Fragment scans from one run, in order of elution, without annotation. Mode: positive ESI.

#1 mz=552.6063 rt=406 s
282.303[2] 296.320[60] 297.324[14] 300.315[6] 534.596[9] 535.598[3] 550.625[4] 552.606[100]

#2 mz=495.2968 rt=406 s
97.072[1] 109.073[1] 240.253[4] 241.258[1] 268.287[5] 269.288[1] 296.319[3] 478.525[1] 495.297[100]

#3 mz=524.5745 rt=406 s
268.287[33] 269.290[7] 272.282[4] 296.320[35] 297.323[10] 300.315[3] 506.562[9] 507.566[5] 522.595[72] 524.574[100]

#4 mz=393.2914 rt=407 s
81.039[4] 95.057[6] 105.041[6] 109.074[4] 121.002[5] 135.092[5] 145.078[11] 147.094[13] 149.000[100] 150.002[7] 157.078[7] 159.094[10] 167.011[4] 187.128[4] 199.131[5] 211.131[5] 391.298[8] 393.293[48]

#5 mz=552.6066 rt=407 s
282.302[3] 296.320[60] 297.323[14] 300.315[7] 534.595[9] 535.598[4] 550.627[4] 552.606[100]

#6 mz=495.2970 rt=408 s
83.055[1] 95.057[1] 109.074[1] 121.075[1] 149.111[1] 169.026[1] 189.145[1] 240.255[5] 241.256[1] 268.285[6] 269.290[1] 272.281[1] 296.321[5] 297.328[1] 300.316[1] 478.532[2] 493.362[2] 495.297[100]

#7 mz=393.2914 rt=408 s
81.039[21] 95.056[31] 105.042[26] 107.058[26] 109.074[39] 117.043[17] 119.059[19] 123.090[19] 131.060[33] 133.077[43] 145.078[90] 147.094[48] 157.079[29] 159.095[100] 161.110[22] 173.112[33] 199.129[20] 213.147[21]

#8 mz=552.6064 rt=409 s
282.303[3] 296.320[61] 297.323[13] 300.315[7] 534.596[9] 535.598[4] 550.627[4] 552.606[100]

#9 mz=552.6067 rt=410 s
282.304[3] 296.320[58] 297.323[13] 300.315[6] 534.594[9] 535.598[4] 550.625[4] 552.606[100]

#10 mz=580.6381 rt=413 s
268.216[2] 268.287[6] 269.292[2] 296.321[19] 297.322[5] 300.317[2] 310.264[3] 324.352[15] 325.356[3] 328.347[2] 352.386[7] 353.387[1] 562.628[8] 563.632[3] 578.434[4] 578.622[2] 578.656[2] 580.637[100]

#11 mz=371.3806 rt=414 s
69.036[24] 71.053[7] 83.054[45] 85.070[15] 95.054[10] 97.072[100] 111.089[28] 149.073[4] 268.969[7] 284.997[10] 299.048[6] 369.306[11]

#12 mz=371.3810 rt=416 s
69.036[47] 71.053[8] 83.055[69] 84.058[6] 85.069[12] 95.057[14] 97.072[100] 98.075[6] 109.074[19] 111.090[52] 125.105[5] 137.110[5] 266.985[8] 285.997[5] 369.305[6]

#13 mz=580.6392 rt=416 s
249.095[1] 268.288[6] 269.290[2] 272.284[1] 296.319[18] 297.324[4] 300.316[2] 324.352[17] 325.355[5] 328.345[1] 352.384[7] 353.390[3] 356.380[1] 562.625[7] 563.632[2] 578.439[1] 578.627[3] 580.638[100]

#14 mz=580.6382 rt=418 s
268.286[7] 269.289[2] 296.319[22] 297.323[5] 300.315[2] 310.336[1] 324.353[18] 325.357[4] 328.344[1] 352.385[7] 353.387[1] 562.626[8] 563.631[5] 564.633[1] 577.443[1] 578.619[3] 578.658[3] 580.638[100]

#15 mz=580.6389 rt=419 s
268.286[7] 269.287[1] 272.279[2] 282.302[1] 296.321[19] 297.323[4] 300.315[2] 310.338[1] 324.353[16] 325.358[5] 328.347[2] 352.385[7] 353.391[2] 537.390[1] 562.631[6] 563.632[4] 578.619[2] 580.639[100]

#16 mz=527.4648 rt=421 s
97.072[6] 109.074[5] 121.075[7] 135.092[11] 149.110[8] 163.128[6] 219.194[16] 237.206[31] 268.287[40] 269.291[10] 296.320[36] 297.322[9] 300.315[5] 473.433[5] 491.442[5] 506.563[9] 524.574[100] 525.578[53]

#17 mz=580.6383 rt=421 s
268.287[7] 272.282[1] 282.301[1] 296.320[16] 297.324[4] 300.315[2] 310.342[1] 324.353[17] 325.356[5] 328.350[2] 338.371[1] 352.385[6] 353.391[2] 562.628[6] 563.633[3] 578.623[2] 578.658[2] 580.639[100]

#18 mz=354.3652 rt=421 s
284.283[48] 285.287[7] 354.364[100]

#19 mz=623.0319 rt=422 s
269.923[5] 289.932[6] 331.943[10] 351.952[9] 353.948[6] 393.963[21] 395.960[5] 413.971[12] 415.966[14] 455.983[18] 457.978[6] 475.990[19] 477.986[37] 478.982[5] 540.004[87] 541.006[11] 558.015[31] 623.031[100]

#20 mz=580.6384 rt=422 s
268.286[7] 269.290[2] 272.288[1] 296.320[16] 297.323[5] 300.315[2] 310.340[1] 324.353[17] 325.356[4] 328.348[2] 352.384[6] 353.386[1] 562.630[8] 563.632[4] 578.440[1] 578.618[3] 578.655[2] 580.638[100]

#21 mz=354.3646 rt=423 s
88.045[2] 102.064[2] 158.134[2] 284.283[34] 285.285[5] 354.365[100]

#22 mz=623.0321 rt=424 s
269.924[5] 287.934[5] 289.932[6] 331.943[12] 333.941[5] 351.950[10] 373.955[5] 393.964[22] 413.970[15] 415.967[14] 455.983[22] 457.979[6] 475.990[21] 477.985[37] 540.004[95] 541.007[10] 558.015[32] 623.032[100]

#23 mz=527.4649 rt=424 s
149.110[5] 219.193[6] 237.206[9] 268.287[40] 269.290[9] 272.281[5] 296.319[36] 297.323[9] 506.565[11] 507.566[5] 524.574[100] 525.578[51]

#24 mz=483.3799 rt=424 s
95.057[5] 109.074[5] 123.091[3] 135.093[9] 149.073[9] 149.110[4] 161.111[3] 177.144[6] 189.144[8] 191.161[10] 215.163[5] 233.174[14] 277.168[5] 287.225[18] 288.232[4] 423.356[6] 480.546[5] 483.380[100]

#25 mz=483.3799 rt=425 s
95.056[6] 109.074[5] 121.075[4] 135.092[12] 137.108[6] 149.073[10] 161.111[5] 175.129[5] 177.145[7] 189.145[10] 191.161[11] 205.177[4] 215.163[7] 233.175[13] 287.225[17] 288.230[5] 423.356[9] 483.380[100]

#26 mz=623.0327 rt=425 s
287.937[4] 289.930[6] 331.943[10] 351.952[5] 393.963[18] 413.973[11] 415.967[12] 455.984[18] 457.977[6] 475.990[20] 477.985[34] 478.985[4] 540.004[88] 541.008[9] 558.016[27] 623.032[100]

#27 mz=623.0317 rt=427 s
289.931[8] 290.915[4] 291.927[4] 331.945[11] 351.950[8] 353.946[6] 393.964[21] 395.959[4] 413.970[15] 415.966[12] 455.982[20] 457.978[6] 475.990[21] 477.984[34] 540.004[88] 541.008[10] 558.016[31] 623.032[100]

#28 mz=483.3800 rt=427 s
95.056[10] 109.073[9] 121.075[11] 123.091[6] 135.092[16] 149.073[13] 149.110[10] 175.128[6] 177.143[10] 189.146[10] 191.161[13] 215.163[8] 233.174[18] 287.225[24] 288.231[7] 423.356[7] 447.450[6] 483.379[100]

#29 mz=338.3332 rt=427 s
93.041[2] 95.058[2] 97.073[5] 111.054[2] 121.076[3] 125.067[2] 135.095[3] 142.098[2] 156.115[4] 256.250[5] 338.333[100]

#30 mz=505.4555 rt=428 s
119.058[1] 123.090[1] 135.094[1] 137.074[1] 189.072[2] 193.069[1] 254.277[1] 415.325[1] 430.365[1] 467.354[1] 469.363[1] 502.426[9] 503.368[2] 503.438[17] 505.456[100]

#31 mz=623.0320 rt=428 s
269.924[5] 287.936[4] 289.931[7] 329.949[5] 331.944[12] 351.951[7] 353.948[4] 393.964[21] 413.971[14] 415.966[15] 455.983[20] 457.979[8] 475.989[23] 477.986[37] 540.004[94] 541.005[11] 558.016[33] 623.031[100]

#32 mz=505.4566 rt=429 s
502.428[26] 503.360[1] 503.433[18] 505.457[100]

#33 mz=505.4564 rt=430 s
502.428[36] 503.437[24] 505.456[100]

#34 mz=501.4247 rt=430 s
95.056[1] 447.447[1] 499.330[1] 499.377[1] 501.425[100]

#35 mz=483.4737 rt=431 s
81.038[58] 83.054[46] 95.056[70] 97.072[46] 109.074[85] 111.090[25] 121.075[100] 123.091[46] 135.093[73] 137.109[34] 149.111[38] 219.193[45] 237.206[32] 275.261[27] 429.438[55] 447.449[81] 448.453[40] 480.548[39]

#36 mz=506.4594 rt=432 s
503.359[4] 503.435[100] 504.441[43] 506.460[78]

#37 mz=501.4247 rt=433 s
501.424[100]

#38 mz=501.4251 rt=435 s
501.425[100]

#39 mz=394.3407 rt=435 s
95.057[1] 106.040[1] 109.074[1] 133.073[1] 134.072[13] 135.075[2] 145.081[1] 159.096[1] 213.147[1] 253.149[1] 254.150[1] 268.170[2] 282.212[1] 322.241[1] 323.251[2] 324.257[1] 355.233[1] 394.340[100]

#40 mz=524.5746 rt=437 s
268.287[39] 269.290[7] 272.283[4] 296.320[39] 297.323[9] 300.314[4] 506.563[11] 507.567[4] 522.595[81] 524.574[100]

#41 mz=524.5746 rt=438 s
268.287[41] 269.289[8] 272.283[4] 296.320[36] 297.322[8] 300.316[4] 506.562[10] 507.568[5] 522.595[82] 524.575[100]

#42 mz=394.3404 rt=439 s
93.040[3] 109.074[5] 121.076[3] 123.094[4] 133.075[3] 134.072[11] 145.078[5] 147.094[5] 159.096[7] 185.115[4] 253.145[3] 254.150[3] 268.168[11] 269.173[4] 284.285[3] 322.244[8] 323.250[3] 394.341[100]

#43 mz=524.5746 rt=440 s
268.286[40] 269.289[8] 272.281[4] 296.319[40] 297.323[10] 300.314[4] 506.563[10] 507.567[5] 522.594[81] 524.574[100]

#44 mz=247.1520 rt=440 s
107.033[9] 124.061[100] 125.062[4] 148.064[33] 149.068[5] 165.091[11]

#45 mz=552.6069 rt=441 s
282.303[2] 296.320[58] 297.323[13] 300.315[6] 534.595[8] 535.598[4] 550.626[5] 552.606[100]

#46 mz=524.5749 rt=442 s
268.287[35] 269.291[6] 272.282[3] 296.320[30] 297.323[7] 506.564[8] 507.566[5] 522.595[74] 524.574[100]

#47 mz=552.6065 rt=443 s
296.320[58] 297.324[13] 300.315[6] 534.596[9] 535.598[4] 550.627[4] 552.606[100]

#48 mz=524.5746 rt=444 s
268.287[31] 269.289[5] 272.282[4] 296.320[30] 297.322[5] 506.563[8] 507.564[4] 522.595[75] 524.575[100]

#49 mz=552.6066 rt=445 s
282.303[3] 296.320[60] 297.323[14] 300.315[7] 534.595[9] 535.599[3] 550.628[4] 552.606[100]

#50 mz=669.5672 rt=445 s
95.056[45] 97.073[23] 109.073[36] 121.074[39] 149.110[21] 163.127[78] 181.139[49] 191.161[26] 209.171[87] 389.333[54] 407.346[100] 408.350[24] 417.366[33] 425.356[40] 435.380[38] 453.388[22] 666.479[79] 667.488[45]

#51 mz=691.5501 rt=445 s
110.076[1] 121.075[1] 131.062[2] 149.112[1] 155.081[1] 181.104[3] 191.090[1] 223.113[2] 255.200[1] 319.184[1] 411.359[1] 521.388[1] 559.411[1] 674.528[1] 688.454[1] 688.507[2] 689.504[6] 691.550[100]

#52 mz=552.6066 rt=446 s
296.320[60] 297.324[13] 300.315[6] 534.595[8] 535.598[4] 550.625[4] 552.606[100]

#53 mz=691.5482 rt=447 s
135.092[2] 157.078[1] 181.106[1] 195.080[1] 237.093[1] 301.167[2] 309.160[2] 319.175[1] 387.217[1] 447.224[1] 521.370[2] 522.394[1] 590.475[2] 629.490[1] 688.524[4] 689.499[7] 689.534[8] 691.550[100]

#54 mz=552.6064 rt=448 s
296.320[60] 297.323[14] 300.315[7] 534.596[8] 535.598[4] 550.626[4] 552.606[100]

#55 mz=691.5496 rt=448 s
93.040[2] 133.077[2] 135.088[2] 173.098[2] 181.104[4] 182.104[2] 231.122[3] 251.124[2] 279.110[2] 301.168[4] 348.174[2] 381.348[2] 421.218[2] 521.378[5] 632.502[2] 688.494[5] 689.499[18] 691.549[100]

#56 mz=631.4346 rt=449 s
207.077[3] 209.100[3] 223.043[4] 313.264[5] 317.200[5] 319.216[9] 331.215[55] 332.218[15] 333.228[3] 351.170[3] 356.062[3] 375.247[5] 519.357[3] 628.473[4] 628.586[3] 629.385[4] 629.475[35] 631.436[100]

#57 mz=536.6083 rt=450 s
282.304[1] 284.283[5] 284.318[3] 285.284[1] 285.321[1] 296.321[1] 311.284[1] 505.364[1] 506.363[1] 534.597[1] 536.608[100]

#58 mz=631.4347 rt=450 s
123.091[2] 209.098[3] 211.078[3] 284.999[3] 301.055[3] 301.202[4] 317.195[5] 319.215[6] 331.215[51] 332.217[8] 333.226[4] 355.062[4] 373.230[3] 375.240[6] 628.525[4] 629.478[61] 631.433[100]

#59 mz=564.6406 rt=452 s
267.254[6] 281.286[3] 282.267[7] 283.262[2] 284.281[3] 296.315[3] 299.299[3] 309.314[1] 310.299[8] 311.304[2] 312.318[2] 327.329[2] 467.376[1] 561.416[2] 561.485[3] 562.417[1] 562.623[2] 564.642[100]

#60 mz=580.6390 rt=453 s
268.287[7] 269.289[2] 282.303[1] 296.320[17] 297.323[4] 300.315[2] 310.336[2] 324.352[16] 325.357[4] 328.347[2] 352.387[7] 353.387[1] 356.380[1] 562.628[7] 563.632[4] 564.637[1] 578.661[2] 580.638[100]

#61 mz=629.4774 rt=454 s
135.091[2] 299.050[2] 313.264[3] 317.197[13] 318.201[4] 331.215[5] 355.060[2] 373.226[6] 375.241[2] 443.351[2] 471.376[3] 626.489[2] 626.674[2] 627.329[2] 627.389[2] 627.452[5] 627.495[8] 629.475[100]

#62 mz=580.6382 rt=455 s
268.287[8] 269.290[2] 272.284[1] 282.301[1] 296.320[20] 297.324[4] 300.317[2] 310.340[1] 324.353[20] 325.356[5] 328.347[2] 352.385[8] 353.389[2] 562.627[9] 563.631[3] 578.624[2] 578.658[2] 580.638[100]

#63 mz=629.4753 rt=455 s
135.093[1] 266.988[2] 313.264[2] 317.201[11] 318.201[3] 319.213[6] 330.173[2] 355.063[4] 358.055[1] 372.217[1] 373.226[4] 375.241[2] 411.357[1] 471.377[2] 626.466[1] 626.654[3] 627.499[8] 629.474[100]

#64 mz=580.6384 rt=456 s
268.287[10] 269.290[1] 282.303[1] 296.320[21] 297.324[6] 298.329[1] 300.313[3] 324.353[20] 325.357[5] 328.349[3] 352.385[7] 353.390[2] 562.628[8] 563.632[5] 578.624[2] 578.653[2] 580.638[100]

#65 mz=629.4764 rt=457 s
137.111[2] 299.048[2] 317.200[19] 318.200[5] 319.211[6] 320.215[2] 325.150[2] 330.166[2] 355.065[3] 373.229[8] 374.227[3] 375.238[3] 443.341[2] 471.374[2] 626.483[3] 626.670[2] 627.500[10] 629.476[100]

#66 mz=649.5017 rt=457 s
195.079[6] 211.041[12] 223.116[15] 230.024[7] 237.100[7] 253.088[6] 335.249[13] 407.272[17] 507.363[8] 508.361[6] 519.362[100] 520.371[31] 631.496[11] 632.507[6] 646.459[7] 646.523[11] 647.475[25] 649.499[39]

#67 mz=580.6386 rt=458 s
268.287[11] 269.290[2] 272.282[1] 282.303[1] 296.321[21] 297.324[4] 300.315[3] 310.337[1] 324.354[21] 325.357[6] 328.347[2] 352.386[7] 353.389[2] 562.627[8] 563.630[4] 564.633[1] 578.624[2] 580.638[100]

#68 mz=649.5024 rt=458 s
139.012[4] 198.031[7] 207.082[6] 211.042[6] 223.112[11] 249.096[6] 263.119[5] 278.234[5] 313.268[6] 335.246[10] 394.268[4] 407.271[11] 519.363[100] 520.367[34] 631.494[9] 646.512[9] 647.480[29] 649.498[31]

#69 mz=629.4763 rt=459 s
207.087[4] 223.049[4] 253.182[4] 285.000[4] 313.265[4] 317.195[10] 318.203[5] 319.214[10] 320.219[4] 355.064[7] 371.208[5] 373.227[8] 385.194[4] 443.345[4] 626.507[5] 627.320[4] 627.510[13] 629.476[100]

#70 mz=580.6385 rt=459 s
268.287[9] 269.291[1] 272.281[1] 296.320[21] 297.324[5] 300.315[2] 310.334[1] 324.353[19] 325.357[5] 328.348[2] 352.386[7] 353.389[2] 356.378[1] 562.626[7] 563.631[4] 564.641[1] 578.649[2] 580.639[100]

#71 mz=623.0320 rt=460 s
125.966[4] 287.935[4] 289.932[5] 291.927[4] 331.943[10] 351.952[7] 353.947[4] 393.964[20] 413.971[11] 415.964[13] 455.984[19] 457.979[6] 475.989[20] 477.986[35] 540.004[89] 541.007[9] 558.015[30] 623.032[100]

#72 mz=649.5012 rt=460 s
139.013[5] 149.075[5] 198.032[5] 237.096[5] 263.111[7] 407.268[7] 468.349[8] 507.361[5] 519.363[100] 520.370[37] 521.369[8] 551.322[4] 631.492[13] 634.568[8] 646.451[4] 646.523[8] 647.470[20] 647.571[7]

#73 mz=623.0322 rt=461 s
287.937[5] 289.931[7] 291.927[5] 329.948[4] 331.944[11] 333.940[4] 351.952[10] 393.963[22] 413.970[17] 415.966[14] 455.983[18] 457.979[6] 475.990[21] 477.985[38] 540.004[92] 541.004[12] 558.016[32] 623.032[100]

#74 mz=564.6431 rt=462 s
267.255[7] 282.269[4] 283.249[2] 284.280[2] 296.318[3] 297.325[1] 300.315[2] 310.298[2] 310.332[2] 313.263[2] 327.332[1] 467.370[2] 561.351[1] 561.446[9] 562.452[6] 562.522[1] 562.622[1] 564.643[100]

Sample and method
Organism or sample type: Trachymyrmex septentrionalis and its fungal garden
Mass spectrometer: impact HD
Latitude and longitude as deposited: 34.59 N, 78.45 W
Extract: dichloromethane:methanol 2:1
Material: fungus garden
Project: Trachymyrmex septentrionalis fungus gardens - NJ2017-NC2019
